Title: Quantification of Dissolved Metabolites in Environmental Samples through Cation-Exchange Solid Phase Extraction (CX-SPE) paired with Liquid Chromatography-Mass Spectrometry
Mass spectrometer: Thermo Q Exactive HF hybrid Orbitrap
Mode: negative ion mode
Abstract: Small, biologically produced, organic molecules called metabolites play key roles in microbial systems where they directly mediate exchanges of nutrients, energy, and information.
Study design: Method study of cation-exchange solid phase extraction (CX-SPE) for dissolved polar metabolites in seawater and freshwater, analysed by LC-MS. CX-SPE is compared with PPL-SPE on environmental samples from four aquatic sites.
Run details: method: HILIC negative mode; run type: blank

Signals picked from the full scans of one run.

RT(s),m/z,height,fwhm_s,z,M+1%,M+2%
53,176.082,1.0e5,14,-,-,-
53,187.073,9.9e4,8,-,-,-
53,227.105,9.9e4,9,-,-,-
53,151.062,9.9e4,11,-,-,-
53,191.057,9.8e4,8,-,-,-
53,146.046,9.8e4,10,-,-,-
53,140.046,9.0e4,9,-,-,-
53,139.050,8.2e4,10,-,-,-
53,149.082,7.9e4,10,-,-,-
53,84.044,7.7e4,22,-,-,-
53,218.105,7.7e4,40,-,-,-
53,170.046,7.5e4,8,-,-,-
53,215.093,7.5e4,8,-,-,-
53,119.035,7.2e4,8,-,-,-
53,93.045,6.8e4,9,-,-,-
53,189.089,6.7e4,11,-,-,-
53,180.077,6.4e4,32,-,-,-
53,115.050,6.0e4,13,-,-,-
53,170.072,5.8e4,28,-,-,-
53,158.035,5.8e4,30,-,-,-
53,240.100,5.2e4,6,-,-,-
53,177.041,4.8e4,13,-,-,-
53,220.084,4.6e4,11,-,-,-
53,215.068,4.5e4,45,-,-,-
53,152.082,4.0e4,36,-,-,-
53,164.057,4.0e4,12,-,-,-
53,278.116,3.6e4,6,-,-,-
53,253.121,3.6e4,5,-,-,-
54,215.082,3.9e4,13,-,-,-
54,63.961,3.8e4,13,-,-,-
54,112.003,3.8e4,9,-,-,-
54,275.093,3.7e4,19,-,-,-
55,138.030,7.5e4,18,-,-,-
55,211.063,5.7e4,30,-,-,-
55,420.170,5.1e4,68,-,-,-
55,248.080,4.4e4,12,-,-,-
55,421.169,4.4e4,60,-,-,-
55,149.071,4.3e4,9,-,-,-
56,61.017,2.0e5,7,-,-,-
56,135.055,1.6e5,9,-,-,-
